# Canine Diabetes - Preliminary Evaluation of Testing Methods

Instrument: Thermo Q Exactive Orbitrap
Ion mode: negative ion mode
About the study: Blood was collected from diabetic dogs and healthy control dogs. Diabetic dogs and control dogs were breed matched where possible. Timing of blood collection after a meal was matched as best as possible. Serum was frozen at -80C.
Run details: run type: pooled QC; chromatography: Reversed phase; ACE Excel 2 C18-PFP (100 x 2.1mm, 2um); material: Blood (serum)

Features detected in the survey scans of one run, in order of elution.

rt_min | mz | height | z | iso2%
16.12 | 99.9254 | 3.0e5 | - | -
16.14 | 116.9615 | 1.6e5 | - | -
16.15 | 252.9032 | 8.5e4 | - | -
16.16 | 112.9986 | 9.8e4 | - | -
16.17 | 445.3322 | 7.7e4 | 1 | -
16.18 | 99.9253 | 2.9e5 | - | -
16.18 | 117.0602 | 6.8e4 | - | -
16.21 | 123.9020 | 1.9e5 | - | -
16.21 | 125.8999 | 1.4e5 | - | -
16.21 | 148.0516 | 8.3e4 | - | -
16.21 | 99.9253 | 2.9e5 | - | -
16.21 | 428.1668 | 6.1e4 | - | -
16.21 | 408.1608 | 5.7e4 | 1 | -
16.22 | 347.2202 | 1.1e5 | 1 | -
16.22 | 429.1587 | 1.1e5 | 1 | 10
16.22 | 661.3984 | 6.4e4 | 1 | 52
16.22 | 102.9377 | 6.4e4 | - | -
16.22 | 499.0943 | 5.6e4 | - | -
16.22 | 108.0202 | 7.4e4 | - | -
16.22 | 325.2381 | 6.3e4 | - | -
16.22 | 99.9253 | 3.1e5 | - | -
16.22 | 533.1817 | 3.0e5 | 1 | 17
16.22 | 427.1633 | 2.7e5 | - | -
16.23 | 98.9389 | 2.6e5 | - | -
16.23 | 116.9633 | 1.4e5 | - | -
16.24 | 116.8964 | 1.6e5 | - | -
16.25 | 132.0566 | 1.4e5 | - | -
16.25 | 121.0520 | 1.1e5 | - | -
16.25 | 186.0785 | 8.2e4 | - | -
16.25 | 159.0674 | 7.4e4 | - | -
16.25 | 175.0624 | 6.0e4 | - | -
16.25 | 117.0600 | 1.4e5 | 1 | 9
16.26 | 116.7952 | 1.1e5 | - | -
16.27 | 117.0630 | 5.6e4 | - | -
16.27 | 99.9253 | 2.8e5 | - | -
16.29 | 445.3323 | 9.6e4 | 1 | -
16.29 | 116.8947 | 1.5e5 | - | -
16.31 | 116.9641 | 9.7e4 | - | -
16.33 | 99.9254 | 2.8e5 | - | -
16.34 | 851.5639 | 6.2e4 | - | -
16.35 | 116.9619 | 1.4e5 | - | -
16.36 | 92.0250 | 2.6e5 | - | -
16.36 | 850.5606 | 1.1e5 | - | -
16.36 | 148.0517 | 1.2e5 | - | -
16.36 | 159.0674 | 9.4e4 | - | -
16.36 | 171.0674 | 8.5e4 | - | -
16.36 | 186.0784 | 7.7e4 | - | -
16.36 | 147.0674 | 7.4e4 | - | -
16.36 | 172.0628 | 6.7e4 | - | -
16.36 | 175.0625 | 6.5e4 | - | -
16.36 | 158.0470 | 6.5e4 | - | -
16.38 | 117.0603 | 6.2e4 | - | -
16.39 | 116.8951 | 1.4e5 | - | -
16.43 | 203.9393 | 2.2e5 | - | -
16.46 | 116.7954 | 7.6e4 | - | -
16.46 | 99.9254 | 2.5e5 | - | -
16.46 | 205.9371 | 1.7e5 | - | -
16.46 | 194.9735 | 8.5e4 | - | -
16.47 | 117.0623 | 6.1e4 | - | -
16.48 | 329.2489 | 7.5e4 | 1 | -
16.48 | 90.0093 | 5.9e4 | - | -
16.52 | 116.8952 | 1.4e5 | - | -
16.53 | 116.9621 | 1.3e5 | - | -
16.53 | 117.0598 | 8.5e4 | - | -
16.55 | 123.0564 | 6.0e4 | - | -
16.55 | 117.0625 | 6.7e4 | - | -
16.56 | 104.0252 | 6.1e4 | - | -
16.58 | 99.9254 | 2.7e5 | - | -
16.61 | 99.9254 | 2.8e5 | - | -
16.62 | 116.9616 | 1.3e5 | - | -
16.63 | 120.0567 | 1.7e5 | - | -
16.63 | 171.0674 | 8.0e4 | - | -
16.63 | 186.0784 | 7.8e4 | - | -
16.63 | 147.0674 | 6.1e4 | - | -
16.64 | 531.1778 | 7.8e4 | 1 | -
16.65 | 832.6012 | 1.1e5 | - | -
16.67 | 99.9254 | 2.8e5 | - | -
16.69 | 655.1590 | 1.3e5 | 1 | 47
16.70 | 116.8947 | 1.5e5 | - | -
16.73 | 901.5092 | 6.2e4 | - | -
16.73 | 116.9634 | 1.2e5 | - | -
16.74 | 99.9254 | 2.8e5 | - | -
16.74 | 98.9389 | 2.1e5 | - | -
16.74 | 900.5057 | 1.0e5 | - | -
16.74 | 116.7953 | 8.0e4 | - | -
16.74 | 117.0598 | 8.2e4 | - | -
16.75 | 117.0625 | 6.8e4 | - | -
16.75 | 116.7980 | 5.5e4 | - | -
16.75 | 116.9614 | 1.6e5 | - | -
16.77 | 902.5195 | 6.9e4 | - | -
16.78 | 150.9163 | 7.0e4 | - | -
16.79 | 116.7956 | 6.1e4 | - | -
16.79 | 829.5794 | 4.7e5 | - | -
16.80 | 98.9389 | 2.4e5 | - | -
16.80 | 875.4938 | 1.6e5 | - | -
16.80 | 896.5636 | 6.1e4 | - | -
16.81 | 838.5976 | 5.9e4 | - | -
16.81 | 176.8841 | 8.2e4 | - | -
16.82 | 168.9893 | 6.1e4 | - | -
16.82 | 874.4911 | 2.6e5 | - | -
16.83 | 99.9254 | 2.9e5 | - | -
16.83 | 112.9986 | 1.5e5 | - | -
16.83 | 104.9536 | 1.3e5 | - | -
16.84 | 83.0245 | 1.4e5 | - | -
16.84 | 117.0602 | 1.2e5 | 1 | -
16.84 | 212.9791 | 6.1e4 | - | -
16.85 | 116.7949 | 9.8e4 | - | -
16.86 | 141.9237 | 2.7e5 | - | -
16.86 | 116.7985 | 7.4e4 | - | -
16.86 | 208.8247 | 7.0e4 | - | -
16.86 | 196.0250 | 1.0e5 | - | -
16.87 | 213.0152 | 1.4e5 | - | -
16.87 | 876.4996 | 9.0e4 | - | -
16.87 | 153.8684 | 7.5e4 | - | -
16.87 | 593.4787 | 1.2e5 | 1 | 7
16.87 | 138.8601 | 1.1e5 | - | -
16.88 | 112.9987 | 1.5e5 | - | -
16.88 | 871.5504 | 7.9e4 | - | -
16.89 | 99.9254 | 3.0e5 | - | -
16.90 | 137.9865 | 6.5e4 | - | -
16.91 | 116.9620 | 1.5e5 | - | -
16.91 | 176.8432 | 9.9e4 | - | -
16.91 | 174.8870 | 2.3e5 | - | -
16.92 | 182.9000 | 1.1e5 | - | -
16.92 | 328.9036 | 6.8e4 | - | -
16.92 | 178.8423 | 1.0e5 | - | -
16.92 | 806.5815 | 5.7e4 | - | -
16.93 | 99.9254 | 3.0e5 | - | -
16.93 | 121.9997 | 1.2e5 | - | -
16.93 | 182.9212 | 7.3e4 | - | -
16.93 | 89.0240 | 9.5e4 | - | -
16.94 | 117.0605 | 7.0e4 | - | -
16.94 | 794.5328 | 6.4e4 | - | -
16.94 | 80.9744 | 1.3e5 | - | -
16.95 | 82.9714 | 6.3e4 | - | -
16.95 | 119.9076 | 7.8e4 | - | -
16.96 | 167.8367 | 6.0e4 | - | -
16.96 | 870.5477 | 1.6e5 | - | -
16.96 | 792.5316 | 1.4e5 | - | -
16.96 | 180.8399 | 6.4e4 | - | -
16.96 | 880.6071 | 1.7e5 | 1 | -
16.97 | 793.5349 | 6.8e4 | - | -
16.98 | 148.9187 | 4.2e5 | - | -
16.98 | 180.9730 | 2.0e5 | - | -
16.98 | 116.9636 | 1.1e5 | - | -
16.98 | 90.9331 | 8.6e4 | - | -
16.99 | 116.7954 | 1.0e5 | - | -
16.99 | 118.9922 | 6.4e4 | - | -
16.99 | 129.9758 | 1.9e5 | - | -
17.00 | 162.9824 | 1.8e5 | - | -
17.00 | 184.8968 | 7.4e4 | - | -
17.00 | 248.9603 | 1.0e5 | - | -
17.01 | 98.0357 | 2.6e5 | - | -
17.01 | 123.0075 | 1.2e5 | - | -
17.01 | 193.0268 | 7.4e4 | - | -
17.01 | 100.9991 | 7.0e4 | - | -
17.01 | 201.0894 | 6.2e4 | - | -
17.01 | 96.0199 | 6.2e4 | - | -
17.01 | 98.0245 | 6.0e4 | - | -
17.02 | 159.0555 | 4.7e5 | - | -
17.02 | 96.0326 | 3.8e5 | - | -
17.02 | 165.0416 | 3.7e5 | - | -
17.02 | 163.0625 | 3.5e5 | - | -
17.02 | 148.0516 | 3.4e5 | - | -
17.02 | 146.0235 | 3.3e5 | - | -
17.02 | 183.0425 | 3.2e5 | - | -
17.02 | 185.0583 | 3.1e5 | - | -
17.02 | 160.0393 | 3.0e5 | - | -
17.02 | 94.0043 | 2.8e5 | - | -
17.02 | 176.0578 | 2.7e5 | - | -
17.02 | 135.0676 | 2.6e5 | - | -
17.02 | 186.0421 | 2.6e5 | - | -
17.02 | 94.0407 | 2.5e5 | - | -
17.02 | 93.0328 | 2.4e5 | - | -
17.02 | 175.0624 | 2.3e5 | - | -
17.02 | 136.0151 | 2.2e5 | - | -
17.02 | 137.0468 | 2.2e5 | - | -
17.02 | 82.0405 | 2.1e5 | - | -
17.02 | 123.0438 | 2.1e5 | - | -
17.02 | 148.0629 | 2.1e5 | - | -
17.02 | 126.0309 | 1.9e5 | - | -
17.02 | 162.0425 | 1.8e5 | - | -
17.02 | 173.0589 | 1.7e5 | - | -
17.02 | 140.0465 | 1.7e5 | - | -
17.02 | 150.0550 | 1.7e5 | - | -
17.02 | 151.0260 | 1.7e5 | - | -
17.02 | 163.0261 | 1.5e5 | - | -
17.02 | 160.0269 | 1.4e5 | - | -
17.02 | 175.0509 | 1.3e5 | - | -
17.02 | 177.0417 | 1.3e5 | - | -
17.02 | 213.0529 | 1.2e5 | - | -
17.02 | 215.0686 | 1.1e5 | - | -
17.02 | 113.0356 | 1.1e5 | - | -
17.02 | 201.0531 | 9.6e4 | - | -
17.02 | 152.0464 | 9.2e4 | - | -
17.02 | 225.0895 | 8.7e4 | - | -
17.02 | 137.0230 | 8.4e4 | - | -
17.02 | 238.0844 | 8.2e4 | - | -
17.02 | 210.0534 | 8.2e4 | - | -
17.02 | 204.0526 | 7.8e4 | - | -
